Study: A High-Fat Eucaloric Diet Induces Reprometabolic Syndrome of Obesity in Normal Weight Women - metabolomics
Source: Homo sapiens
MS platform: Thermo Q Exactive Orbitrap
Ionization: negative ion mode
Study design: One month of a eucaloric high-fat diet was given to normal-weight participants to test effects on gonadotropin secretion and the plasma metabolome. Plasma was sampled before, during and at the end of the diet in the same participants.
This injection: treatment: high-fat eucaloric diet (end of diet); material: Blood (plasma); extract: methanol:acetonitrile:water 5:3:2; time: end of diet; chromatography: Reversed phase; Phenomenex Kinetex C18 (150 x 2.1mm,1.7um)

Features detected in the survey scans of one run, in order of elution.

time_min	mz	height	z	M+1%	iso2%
1.73	233.057	5.2e4	-	-	-
1.73	337.143	4.6e4	-	-	-
1.73	76.003	3.3e4	-	-	-
1.73	225.069	4.5e5	-	-	-
1.73	214.145	2.1e5	-	-	-
1.73	269.151	9.1e4	-	-	-
1.73	73.039	4.1e4	-	-	-
1.73	215.129	3.8e4	-	-	-
1.73	268.912	3.5e4	-	-	-
1.74	239.085	3.8e5	-	-	-
1.74	262.621	2.3e5	-	-	-
1.74	443.156	1.3e5	-	-	-
1.74	309.026	1.2e5	-	-	-
1.74	178.066	1.2e5	-	-	-
1.74	127.112	9.7e4	-	-	-
1.74	315.182	9.0e4	-	-	-
1.74	281.031	7.0e4	-	-	-
1.74	226.068	6.7e4	-	-	-
1.74	219.077	5.9e4	-	-	-
1.74	170.056	4.1e4	-	-	-
1.75	145.097	5.1e5	-	-	-
1.75	113.034	5.1e5	-	-	-
1.75	122.035	5.0e5	-	-	-
1.75	107.024	3.5e5	-	-	-
1.75	125.034	3.4e5	-	-	-
1.75	287.044	3.3e5	1	14	-
1.75	299.071	2.9e5	-	-	-
1.75	243.160	2.6e5	-	-	-
1.75	111.019	2.4e5	-	-	-
1.75	121.039	2.3e5	-	-	-
1.75	241.038	2.2e5	-	-	-
1.75	108.019	2.1e5	-	-	-
1.75	140.045	2.0e5	-	-	-
1.75	293.052	1.6e5	-	-	-
1.75	139.050	1.3e5	-	-	-
1.75	541.267	1.3e5	-	-	-
1.75	166.061	1.2e5	-	-	-
1.75	129.029	1.2e5	-	-	-
1.75	101.034	1.1e5	-	-	-
1.75	138.030	1.1e5	-	-	-
1.75	321.148	1.0e5	-	-	-
1.75	123.019	9.8e4	-	-	-
1.75	116.049	9.7e4	-	-	-
1.75	150.030	8.6e4	-	-	-
1.75	339.058	8.5e4	-	-	-
1.75	169.061	8.0e4	-	-	-
1.75	161.045	7.9e4	-	-	-
1.75	126.030	7.9e4	-	-	-
1.75	155.045	7.7e4	-	-	-
1.75	301.060	7.2e4	-	-	-
1.75	235.974	6.9e4	-	-	-
1.75	204.080	6.7e4	-	-	-
1.75	79.956	6.6e4	-	-	-
1.75	355.032	6.4e4	-	-	-
1.75	265.057	6.3e4	-	-	-
1.75	164.071	6.3e4	-	-	-
1.75	137.046	6.3e4	-	-	-
1.75	191.057	6.3e4	-	-	-
1.75	135.019	6.1e4	-	-	-
1.75	303.163	6.0e4	-	-	-
1.75	84.019	5.2e4	-	-	-
1.75	151.062	5.2e4	-	-	-
1.75	205.073	5.1e4	-	-	-
1.75	96.019	4.9e4	-	-	-
1.75	153.030	4.8e4	-	-	-
1.75	182.056	4.8e4	-	-	-
1.75	235.072	4.6e4	-	-	-
1.75	124.039	4.6e4	-	-	-
1.75	176.046	4.5e4	-	-	-
1.75	66.008	4.2e4	-	-	-
1.75	180.077	4.0e4	-	-	-
1.75	168.041	3.9e4	-	-	-
1.75	126.018	3.9e4	-	-	-
1.75	90.008	3.7e4	-	-	-
1.75	214.939	3.5e4	-	-	-
1.75	278.902	3.4e4	-	-	-
1.75	132.019	3.4e4	-	-	-
1.75	83.026	3.3e4	-	-	-
1.75	156.041	3.0e4	-	-	-
1.75	136.051	5.0e5	-	-	-
1.75	95.024	4.5e5	-	-	-
1.75	228.160	2.9e5	-	-	-
1.75	131.081	2.8e5	-	-	-
1.75	311.666	2.6e5	-	-	-
1.75	241.145	2.4e5	-	-	-
1.75	72.008	2.4e5	-	-	-
1.75	163.062	2.3e5	-	-	-
1.75	539.250	2.0e5	-	-	-
1.75	152.046	1.6e5	-	-	-
1.75	154.061	1.4e5	-	-	-
1.75	247.137	1.3e5	-	-	-
1.75	164.046	1.3e5	-	-	-
1.75	98.035	1.3e5	-	-	-
1.75	87.019	1.3e5	-	-	-
1.75	183.102	1.3e5	-	-	-
1.75	119.024	1.3e5	-	-	-
1.75	255.160	1.3e5	-	-	-
1.75	175.062	1.2e5	-	-	-
1.75	525.271	1.1e5	-	-	-
1.75	151.050	1.1e5	-	-	-
